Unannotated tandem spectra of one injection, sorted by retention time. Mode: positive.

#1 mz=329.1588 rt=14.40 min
123.0428 (12), 137.0570 (30), 138.0631 (15), 184.0807 (10), 207.1252 (11), 239.0710 (18), 255.0648 (24), 256.1191 (10), 259.0978 (12), 271.0925 (44), 285.1127 (16), 327.1553 (93), 327.2746 (12), 329.1594 (100)

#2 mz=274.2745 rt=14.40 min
82.9451 (4), 106.0867 (5), 144.0850 (4), 149.0210 (5), 160.0387 (5), 172.0761 (9), 201.0767 (5), 202.0878 (20), 209.0836 (5), 226.0880 (5), 256.1354 (27), 256.2594 (5), 257.1479 (5), 274.2716 (100)

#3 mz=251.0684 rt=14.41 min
80.0241 (4), 80.9473 (8), 82.9440 (21), 90.9746 (6), 137.0648 (5), 139.9667 (5), 179.0701 (6), 193.0948 (4), 203.1033 (4), 205.9211 (4), 229.1401 (5), 247.9464 (4), 249.0351 (7), 251.0705 (100)

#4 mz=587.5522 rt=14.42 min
90.9774 (10), 123.0389 (12), 125.0517 (8), 128.0524 (8), 163.1074 (10), 223.0961 (16), 255.1261 (8), 327.1638 (9), 329.1644 (15), 424.2983 (8), 451.2361 (8), 569.5165 (9), 585.3219 (14), 587.5507 (100)

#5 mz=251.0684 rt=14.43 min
120.1066 (14), 137.0938 (12), 142.8596 (8), 153.0530 (8), 153.1530 (22), 192.0281 (8), 192.1386 (13), 193.0874 (9), 194.0850 (27), 196.0753 (11), 208.9624 (11), 213.0100 (11), 234.1711 (10), 251.0707 (100)

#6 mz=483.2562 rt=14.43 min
120.9703 (19), 123.0395 (35), 181.0883 (29), 197.0762 (31), 199.0191 (18), 243.1797 (39), 272.0889 (21), 319.1505 (21), 345.2434 (24), 351.1766 (31), 409.1772 (19), 421.2536 (21), 481.2392 (100), 483.2583 (93)

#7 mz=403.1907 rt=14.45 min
90.9746 (26), 96.9909 (31), 135.0417 (25), 161.1312 (33), 197.0844 (27), 211.0917 (26), 282.0868 (28), 319.0930 (27), 328.1514 (28), 334.1299 (37), 335.1270 (83), 401.1587 (26), 401.2113 (31), 401.2932 (100)

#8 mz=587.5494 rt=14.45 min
81.0327 (21), 123.0412 (14), 137.0578 (13), 197.0861 (14), 201.1678 (13), 216.9197 (15), 281.0329 (13), 311.1476 (13), 331.1037 (13), 345.2403 (28), 397.1407 (13), 585.2387 (14), 585.3461 (16), 587.5529 (100)

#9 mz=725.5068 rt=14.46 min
123.0397 (13), 148.9964 (26), 170.9786 (11), 200.8716 (8), 255.1267 (14), 295.1526 (8), 352.8963 (8), 437.2010 (9), 685.4434 (100), 686.4400 (58), 687.4467 (27), 723.3475 (13), 723.5076 (15), 725.5079 (27)

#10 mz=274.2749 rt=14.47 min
80.9484 (8), 83.0868 (5), 97.0656 (9), 115.0603 (5), 159.0676 (8), 175.0924 (5), 187.0720 (7), 188.0688 (5), 202.0864 (20), 255.2512 (8), 256.1314 (27), 256.2723 (5), 269.8786 (5), 274.2770 (100)

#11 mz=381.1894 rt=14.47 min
123.0417 (60), 125.0585 (25), 164.0808 (28), 177.0939 (23), 179.0678 (36), 196.0675 (30), 257.0774 (32), 265.1048 (23), 309.1348 (30), 313.1457 (100), 314.9626 (28), 379.1790 (73), 379.2495 (46), 381.1839 (94)

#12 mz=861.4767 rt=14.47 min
151.0774 (8), 179.0986 (6), 181.0788 (11), 195.0604 (6), 226.9572 (8), 270.9913 (10), 414.8558 (7), 445.3861 (6), 497.2742 (6), 575.4827 (6), 583.2545 (12), 605.2358 (23), 606.2277 (12), 861.4746 (100)

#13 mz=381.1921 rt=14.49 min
95.0854 (25), 123.0426 (31), 175.9532 (22), 179.0647 (35), 179.1075 (22), 193.0819 (40), 195.0629 (22), 245.0901 (26), 309.1320 (44), 311.1431 (32), 313.1409 (100), 314.1512 (26), 379.1705 (65), 379.2075 (53)

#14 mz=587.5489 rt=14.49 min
121.0590 (14), 183.0989 (19), 199.1439 (14), 209.0794 (27), 229.1284 (15), 239.0946 (14), 265.0790 (13), 325.1271 (14), 331.2218 (13), 339.1443 (13), 345.2538 (21), 398.8275 (15), 433.0049 (14), 587.5433 (100)

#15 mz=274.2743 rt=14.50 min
80.9484 (9), 145.0833 (9), 172.0711 (11), 188.0729 (6), 196.0766 (6), 202.0866 (15), 216.1438 (8), 219.0575 (6), 226.0891 (14), 230.0365 (7), 234.8362 (8), 241.1059 (7), 256.1353 (16), 274.2763 (100)

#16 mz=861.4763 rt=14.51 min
163.1113 (7), 177.0147 (6), 226.9512 (8), 249.0127 (7), 270.9839 (24), 286.9777 (10), 511.2057 (6), 583.2652 (12), 605.2350 (15), 607.2343 (12), 639.4963 (13), 718.7316 (6), 857.5613 (7), 861.4810 (100)

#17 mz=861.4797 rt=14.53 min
216.9220 (8), 226.9532 (14), 323.1988 (6), 329.0292 (21), 358.9303 (5), 404.9145 (6), 420.8835 (5), 583.2549 (22), 584.2658 (5), 605.2338 (13), 606.2404 (7), 639.5026 (16), 857.5352 (8), 861.4786 (100)

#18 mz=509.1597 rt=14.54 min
121.0248 (18), 123.0369 (29), 158.9657 (21), 226.9548 (21), 251.0631 (31), 265.0858 (21), 269.0749 (18), 281.0810 (100), 391.2056 (19), 428.0517 (21), 481.8183 (21), 506.3234 (23), 507.1770 (49), 507.2091 (27)

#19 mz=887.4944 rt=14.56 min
132.9874 (9), 158.9649 (8), 169.0422 (10), 200.9501 (8), 216.9272 (8), 226.9530 (31), 270.9837 (9), 321.0514 (9), 329.0337 (9), 352.8983 (10), 362.9245 (10), 605.2301 (11), 607.2485 (12), 887.4946 (100)

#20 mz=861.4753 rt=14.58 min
198.9698 (3), 226.9487 (10), 252.8714 (4), 270.9875 (11), 320.8618 (5), 323.1918 (5), 329.0281 (6), 535.5784 (4), 583.2493 (13), 584.2568 (7), 605.2325 (9), 607.2333 (4), 639.4980 (4), 861.4747 (100)

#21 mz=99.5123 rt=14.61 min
84.9378 (2), 88.0026 (37), 89.0015 (12), 96.0090 (3), 97.0095 (100), 98.0053 (3)

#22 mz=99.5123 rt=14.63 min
79.9967 (9), 88.0046 (85), 89.0020 (13), 89.9990 (2), 92.9999 (3), 97.0100 (100), 98.0064 (26)

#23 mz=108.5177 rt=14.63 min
76.9997 (13), 77.9994 (9), 78.9982 (15), 87.0037 (79), 88.0044 (71), 90.9475 (13), 96.0092 (72), 96.9372 (13), 97.0097 (60), 98.0143 (100), 99.0115 (27), 99.9464 (29), 106.0144 (35), 107.0157 (19)

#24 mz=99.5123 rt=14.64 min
78.9986 (20), 79.9958 (3), 83.9975 (4), 84.9945 (3), 87.0047 (9), 88.0041 (63), 88.0243 (5), 89.0024 (17), 93.0041 (4), 96.0087 (12), 97.0095 (100), 98.0065 (32)

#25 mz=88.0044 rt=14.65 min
74.9962 (14), 77.9987 (100), 82.9953 (29), 84.9339 (15), 86.0061 (5), 88.0045 (35)

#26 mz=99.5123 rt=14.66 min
78.0004 (13), 78.9998 (6), 79.9953 (7), 82.9981 (9), 84.9944 (8), 87.0048 (38), 88.0044 (100), 89.0020 (40), 93.0005 (5), 96.0104 (27), 97.0090 (88), 97.9372 (4), 98.0074 (30)

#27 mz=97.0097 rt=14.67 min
77.9985 (33), 87.0045 (100), 87.9324 (4), 87.9984 (8), 93.8727 (9), 94.0105 (8)

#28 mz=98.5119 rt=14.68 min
77.9999 (11), 78.9979 (2), 79.0172 (3), 83.0836 (3), 86.0077 (10), 87.0042 (100), 88.0053 (27), 88.9916 (2), 89.9623 (2), 92.8711 (3), 95.0068 (3), 96.0089 (52), 97.0086 (31)

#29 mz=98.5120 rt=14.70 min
77.0883 (2), 77.9989 (11), 78.9977 (8), 82.9982 (5), 87.0044 (100), 88.0040 (7), 96.0090 (83), 97.0093 (11)

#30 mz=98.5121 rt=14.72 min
77.9998 (17), 79.0044 (3), 82.9773 (3), 82.9941 (5), 87.0043 (100), 88.0035 (5), 88.0220 (3), 90.9477 (2), 95.0107 (3), 96.0098 (67), 97.0100 (6)

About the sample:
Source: Citrus sinensis
Acquired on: maXis 4G
Preparation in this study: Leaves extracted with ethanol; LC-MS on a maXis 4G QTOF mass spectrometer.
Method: maXis 4G LC-MS
Material: leaf
Extract: ethanol
Data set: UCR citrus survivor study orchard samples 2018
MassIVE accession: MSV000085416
